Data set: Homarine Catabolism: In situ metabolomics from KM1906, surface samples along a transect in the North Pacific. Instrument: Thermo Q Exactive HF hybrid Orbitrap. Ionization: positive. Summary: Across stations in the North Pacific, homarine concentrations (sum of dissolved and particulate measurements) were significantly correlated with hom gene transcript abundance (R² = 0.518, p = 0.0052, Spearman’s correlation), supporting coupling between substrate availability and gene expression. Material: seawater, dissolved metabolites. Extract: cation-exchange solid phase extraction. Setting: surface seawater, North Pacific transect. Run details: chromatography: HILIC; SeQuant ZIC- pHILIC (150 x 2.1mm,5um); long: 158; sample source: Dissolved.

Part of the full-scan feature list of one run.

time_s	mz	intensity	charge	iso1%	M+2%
500	86.061	2.3e5	-	-	-
502	104.071	4.5e6	1	4	-
502	139.050	2.3e5	-	-	-
505	152.057	2.2e5	1	6	-
505	200.112	1.9e5	-	-	-
506	162.112	2.0e5	-	-	-
507	155.054	4.1e6	1	4	-
507	122.081	2.2e6	1	4	-
511	185.069	2.5e5	-	-	-
512	177.036	8.3e5	1	5	-
513	140.034	2.8e5	1	11	-
513	112.062	2.5e5	-	-	-
513	100.076	2.4e5	-	-	-
514	128.954	2.8e5	-	-	-
515	121.032	4.0e6	1	4	5
516	80.132	3.3e5	-	-	-
516	86.061	2.8e5	1	7	-
516	75.056	1.8e5	-	-	-
518	126.137	1.1e6	1	6	-
521	160.097	1.3e5	-	-	-
522	128.954	3.0e5	-	-	-
524	62.982	1.2e5	-	-	-
527	92.037	5.7e5	-	-	-
527	234.077	6.9e5	-	-	-
530	185.092	2.7e5	1	10	-
530	183.965	1.2e5	-	-	-
531	106.087	1.8e5	-	-	-
534	138.973	3.7e5	-	-	-
534	86.061	2.6e5	-	-	-
536	95.024	2.3e5	-	-	-
537	113.035	2.9e5	1	5	-
539	96.081	1.9e5	-	-	-
542	155.081	3.5e5	1	10	-
545	338.341	6.9e5	-	-	-
547	77.110	3.4e5	-	-	-
548	116.071	2.3e6	1	5	-
548	194.117	7.8e5	1	12	-
548	194.085	3.0e5	-	-	-
548	75.056	1.9e5	-	-	-
549	123.115	5.9e6	1	5	-
549	212.095	4.9e6	1	7	-
549	122.108	1.4e6	-	-	-
549	121.102	3.4e5	-	-	-
550	77.110	3.5e5	1	6	-
551	713.067	2.3e5	1	14	79
551	711.070	2.1e5	1	12	-
553	100.076	1.7e5	-	-	-
556	102.128	1.5e5	-	-	-
563	82.945	1.4e5	-	-	-
564	80.948	3.7e5	-	-	-
565	100.076	1.6e5	-	-	-
566	96.081	1.9e5	-	-	-
571	134.081	2.4e5	1	9	-
572	86.061	2.5e5	-	-	-
574	132.102	1.1e6	1	8	-
575	89.035	2.0e5	-	-	-
577	115.123	2.0e5	-	-	-
580	169.072	1.6e6	1	6	4
580	191.054	6.1e5	1	6	5
580	102.128	1.5e5	-	-	-
580	152.045	1.4e5	-	-	-
581	100.076	1.7e5	-	-	-
581	166.053	1.3e5	-	-	-
583	144.982	1.8e5	-	-	-
589	162.112	4.5e5	1	9	-
589	128.954	4.2e5	-	-	-
589	136.047	1.6e5	-	-	-
590	135.047	2.3e7	1	6	5
590	60.064	1.8e5	-	-	-
592	146.118	1.3e5	-	-	-
594	62.982	1.8e5	-	-	-
595	139.123	2.0e5	-	-	-
597	129.066	1.5e6	1	6	-
597	128.954	4.2e5	-	-	-
600	275.991	2.5e5	1	10	-
601	236.149	3.1e5	-	-	-
609	72.081	3.4e5	1	6	-
609	112.062	2.4e5	-	-	-
609	100.076	2.1e5	-	-	-
611	75.100	1.9e5	-	-	-
612	86.061	2.6e5	-	-	-
613	139.123	2.0e5	-	-	-
615	120.066	1.4e5	-	-	-
617	90.055	2.5e5	-	-	-
618	111.092	2.3e5	-	-	-
621	72.081	2.7e5	-	-	-
622	120.066	1.7e5	-	-	-
623	96.081	1.6e5	-	-	-
627	86.061	2.3e5	-	-	-
636	130.047	8.9e5	1	3	-
637	152.029	3.4e5	-	-	-
638	174.011	3.5e5	-	-	-
645	72.081	2.7e5	1	6	-
646	193.053	1.2e5	-	-	-
648	157.074	2.2e6	1	7	-
648	137.038	1.3e5	-	-	-
650	111.069	6.0e5	1	6	-
650	156.077	2.3e5	-	-	-
654	90.055	4.1e5	-	-	-
654	179.074	1.9e5	1	12	-
655	137.038	1.8e5	-	-	-
656	93.074	3.0e6	1	3	1
656	96.081	1.4e5	-	-	-
658	400.887	2.1e5	1	22	-
661	132.077	2.3e6	-	-	-
663	209.048	1.5e5	-	-	-
667	130.050	1.6e5	-	-	-
667	97.992	1.6e5	-	-	-
667	272.970	1.4e5	-	-	-
672	130.050	2.1e5	1	7	-
676	147.076	4.0e5	1	6	-
676	100.076	1.9e5	-	-	-
676	112.062	1.4e5	-	-	-
678	115.123	1.4e5	-	-	-
679	75.100	1.8e5	-	-	-
680	309.041	1.8e5	-	-	-
683	365.105	1.4e5	-	-	-
684	75.100	1.9e5	-	-	-
686	62.061	8.9e5	-	-	-
686	75.056	2.6e5	-	-	-
686	60.064	2.0e5	-	-	-
687	353.055	3.6e6	1	11	2
687	375.037	9.0e5	-	-	-
687	431.033	5.8e5	1	15	5
687	146.092	2.8e5	1	5	-
687	397.019	2.7e5	-	-	-
687	367.094	2.4e5	-	-	-
687	141.047	1.6e5	-	-	-
687	474.997	1.5e5	-	-	-
687	95.050	1.3e5	-	-	-
688	453.015	4.4e5	1	16	-
691	64.016	3.5e5	-	-	-
693	62.982	2.1e5	-	-	-
697	90.055	1.4e6	1	3	-
699	103.062	1.5e5	-	-	-
702	106.050	2.5e5	-	-	-
702	100.076	1.6e5	-	-	-
706	92.037	4.0e5	-	-	-
707	76.040	3.8e5	-	-	-
710	72.081	2.3e5	-	-	-
714	111.092	1.8e5	-	-	-
714	100.076	1.8e5	-	-	-
715	148.060	4.8e5	-	-	-
718	62.982	2.3e5	-	-	-
719	75.100	1.5e5	-	-	-
722	278.903	2.3e5	-	-	-
725	62.982	2.7e5	-	-	-
726	100.076	1.6e5	-	-	-
727	356.880	1.3e5	-	-	-
727	218.936	1.2e5	-	-	-
732	124.087	3.1e5	-	-	-
732	115.123	1.2e5	-	-	-
734	128.954	8.5e5	1	2	-
734	72.081	2.0e5	-	-	-
734	97.992	1.9e5	-	-	-
743	60.065	1.5e5	-	-	-
744	75.100	1.7e5	-	-	-
745	167.023	3.3e5	-	-	-
745	111.092	2.0e5	-	-	-
745	189.005	1.8e5	-	-	-
746	399.127	1.7e5	-	-	-
746	100.076	1.7e5	-	-	-
747	61.040	2.5e5	-	-	-
748	377.145	4.5e6	-	-	-
748	372.190	1.8e6	-	-	-
748	376.142	5.9e5	-	-	-
748	124.087	3.1e5	-	-	-
748	371.187	2.4e5	-	-	-
748	521.180	1.7e5	1	10	-
748	731.302	1.7e5	-	-	-
749	393.119	1.4e5	-	-	-
751	60.064	1.9e5	-	-	-
753	461.128	1.3e5	-	-	-
754	173.031	4.3e5	1	6	5
754	195.013	1.4e5	-	-	-
754	127.025	1.3e5	-	-	-
755	216.994	2.5e5	-	-	-
762	95.050	1.4e5	-	-	-
764	92.037	3.9e5	-	-	-
766	278.903	1.8e5	-	-	-
766	72.081	2.1e5	1	6	-
766	97.992	1.9e5	-	-	-
769	60.065	1.5e5	-	-	-
773	62.982	2.7e5	-	-	-
777	100.076	1.8e5	1	6	-
778	128.954	9.9e5	-	-	-
792	62.982	2.7e5	-	-	-
796	400.887	2.7e5	-	-	-
796	396.916	1.9e5	-	-	-
796	119.069	1.6e5	-	-	-
797	100.076	1.7e5	-	-	-
806	391.960	1.2e5	-	-	-
807	62.982	2.5e5	-	-	-
811	119.069	1.9e5	-	-	-
812	72.081	3.1e5	-	-	-
813	112.062	2.0e5	-	-	-
813	75.100	1.5e5	-	-	-
814	100.076	2.2e5	-	-	-
815	115.123	1.4e5	-	-	-
817	62.982	2.9e5	-	-	-
818	95.050	1.8e5	-	-	-
820	119.069	1.9e5	-	-	-
827	75.100	1.6e5	-	-	-
829	246.965	3.3e5	-	-	-
829	287.991	2.4e5	-	-	-
829	119.069	2.0e5	-	-	-
832	92.037	3.0e5	-	-	-
832	111.092	2.1e5	-	-	-
833	95.050	1.7e5	-	-	-
840	92.037	2.7e5	-	-	-
840	75.100	1.4e5	-	-	-
842	62.982	2.4e5	-	-	-
844	115.123	1.4e5	-	-	-
849	164.920	3.7e5	-	-	-
849	72.081	2.3e5	-	-	-
850	75.100	1.6e5	-	-	-
850	112.062	1.4e5	-	-	-
852	124.087	2.9e5	-	-	-
852	100.076	1.9e5	1	6	-
853	142.939	5.8e5	-	-	-
853	262.888	3.8e5	-	-	-
858	92.037	3.4e5	-	-	-
861	593.003	1.6e5	-	-	-
862	133.028	6.7e5	-	-	-
862	248.022	3.7e5	-	-	-
862	119.069	1.8e5	-	-	-
862	363.015	1.5e5	-	-	-
863	115.123	1.3e5	-	-	-
863	707.997	1.3e5	1	15	-
864	478.009	1.4e5	-	-	-
868	95.050	1.8e5	-	-	-
869	124.087	2.9e5	-	-	-
870	137.983	2.7e5	-	-	-
870	252.977	2.2e5	-	-	-
872	257.932	1.6e5	-	-	-
873	142.938	5.6e5	-	-	-
873	262.888	3.6e5	-	-	-
874	183.965	1.4e5	-	-	-
875	164.920	3.3e5	-	-	-
876	272.970	1.2e5	-	-	-
881	97.992	1.9e5	-	-	-
886	64.016	1.5e5	-	-	-
889	112.062	3.1e5	-	-	-
889	92.037	3.0e5	-	-	-
889	119.069	2.4e5	-	-	-
890	72.081	2.7e5	-	-	-
890	100.076	2.5e5	-	-	-
891	97.992	2.0e5	-	-	-
894	95.050	2.1e5	-	-	-
900	62.982	2.5e5	-	-	-
902	92.037	3.0e5	-	-	-
907	124.087	2.6e5	-	-	-
908	111.092	2.3e5	-	-	-
908	100.076	1.8e5	-	-	-
911	119.069	1.9e5	-	-	-
912	97.992	2.0e5	-	-	-
920	62.982	2.2e5	-	-	-
920	64.016	2.1e5	-	-	-
922	111.092	1.8e5	-	-	-
924	396.916	2.0e5	-	-	-
928	92.037	2.4e5	-	-	-
931	341.103	1.4e5	-	-	-
941	72.081	2.5e5	1	7	-
942	112.062	2.7e5	-	-	-
942	100.076	2.2e5	-	-	-
942	98.072	2.1e5	-	-	-
942	75.100	1.7e5	-	-	-
943	92.037	2.6e5	-	-	-
943	95.050	2.3e5	-	-	-
944	111.092	1.8e5	1	10	-
949	124.087	2.7e5	-	-	-
954	119.069	2.2e5	1	5	-
956	391.960	1.7e5	-	-	-
962	62.982	2.3e5	-	-	-
965	92.037	2.4e5	-	-	-
978	95.050	2.6e5	-	-	-
989	92.037	2.0e5	-	-	-
1002	124.087	2.2e5	-	-	-
1004	62.982	2.4e5	-	-	-
1006	97.992	2.1e5	-	-	-
1008	95.050	2.4e5	-	-	-
1008	92.037	2.1e5	-	-	-
1009	112.062	1.4e5	-	-	-
1011	124.087	2.2e5	-	-	-
1012	100.076	2.0e5	-	-	-
1014	97.992	2.0e5	-	-	-
1016	95.050	2.5e5	-	-	-
1016	75.100	1.4e5	-	-	-
1021	95.050	2.6e5	-	-	-
1025	95.050	2.5e5	-	-	-
1025	119.069	2.1e5	-	-	-
1028	100.076	1.9e5	-	-	-
1029	97.992	2.1e5	-	-	-
1030	95.050	2.5e5	-	-	-
1030	400.887	2.3e5	-	-	-
1032	124.087	2.2e5	-	-	-
1034	92.037	2.6e5	-	-	-
1040	97.992	2.2e5	-	-	-
1044	62.982	3.1e5	-	-	-
1044	95.050	2.5e5	-	-	-
1047	128.954	9.5e5	-	-	-
1053	62.982	2.7e5	-	-	-
1060	95.050	3.2e5	-	-	-
1060	72.081	2.1e5	-	-	-
1061	112.062	2.3e5	-	-	-
1062	100.076	2.5e5	1	9	-
1065	95.050	3.1e5	-	-	-
1065	546.751	1.8e5	-	-	-
1067	257.933	6.5e6	1	0	2
1067	524.769	2.6e5	-	-	-
1067	60.045	1.8e5	-	-	-
1067	497.832	1.3e5	-	-	-
1068	284.870	9.1e5	-	-	-
1068	274.959	7.3e5	-	-	-
1068	514.858	6.7e5	-	-	-
1068	519.814	5.2e5	-	-	-
1068	325.896	2.5e5	-	-	-
1068	335.910	1.6e5	-	-	-
1069	541.796	1.3e5	-	-	-
1070	262.888	2.0e6	-	-	-
1070	279.915	4.0e5	-	-	-
1070	119.069	2.5e5	-	-	-
1071	100.076	2.2e5	-	-	-
1071	340.865	1.3e5	-	-	-
1073	306.852	2.5e5	-	-	-
1079	119.069	2.4e5	-	-	-
1087	95.050	2.7e5	-	-	-
1091	97.992	2.3e5	-	-	-
1099	337.899	4.2e5	-	-	-
1099	342.854	1.8e5	-	-	-
1100	364.836	1.5e5	-	-	-
1101	92.037	2.0e5	-	-	-
1102	97.992	2.3e5	-	-	-
1105	95.050	3.3e5	-	-	-
1106	112.062	2.2e5	-	-	-
1112	62.061	2.9e5	1	4	-
1115	119.069	2.3e5	-	-	-
1115	97.992	2.2e5	-	-	-
1129	62.061	3.3e5	-	-	-
1129	124.087	1.8e5	-	-	-
1137	97.992	2.5e5	-	-	-
1138	62.061	3.1e5	-	-	-
1152	97.992	2.4e5	-	-	-
1170	119.069	2.3e5	-	-	-
1175	124.087	1.8e5	-	-	-
1178	92.037	1.6e5	-	-	-
1182	97.992	2.4e5	-	-	-
1195	92.037	1.5e5	-	-	-
1196	62.061	5.6e5	-	-	-
1196	156.991	3.6e5	-	-	-
1196	97.992	2.8e5	-	-	-
1196	111.092	2.0e5	-	-	-
1196	164.920	1.2e5	-	-	-
1202	144.927	1.3e5	-	-	-
1212	119.069	2.1e5	-	-	-
1212	92.037	1.5e5	-	-	-
1217	119.069	2.3e5	-	-	-
1218	124.087	1.8e5	-	-	-
1219	97.992	2.6e5	-	-	-
1235	118.065	3.2e6	-	-	-
1235	141.000	5.3e5	-	-	-
1235	62.061	2.9e5	-	-	-
1235	112.062	2.4e5	-	-	-
1235	100.076	2.3e5	-	-	-
1235	72.081	2.2e5	-	-	-
1235	210.058	1.5e5	-	-	-
1236	97.992	2.8e5	-	-	-
1236	75.100	1.3e5	-	-	-
1237	214.089	1.9e7	1	11	5
1237	212.074	2.0e5	-	-	-
1238	231.116	2.5e6	1	12	1
1238	259.147	4.1e5	-	-	-
1238	111.092	1.4e5	-	-	-
1244	75.056	4.2e5	-	-	-
1245	119.069	2.5e5	-	-	-
1249	62.061	3.0e5	-	-	-
1249	97.992	2.6e5	-	-	-
1253	111.092	1.3e5	-	-	-
1264	158.027	9.6e5	-	-	-
1271	97.992	2.8e5	-	-	-
1276	72.081	1.8e5	-	-	-
1286	62.061	3.0e5	-	-	-
1286	60.045	2.6e5	-	-	-
1289	119.069	2.5e5	-	-	-
1294	61.040	5.4e5	-	-	-
1295	62.061	3.0e5	-	-	-
1311	113.108	3.1e5	-	-	-
1314	228.069	6.3e5	-	-	-
1316	245.095	2.1e5	-	-	-
1316	95.050	4.9e5	-	-	-
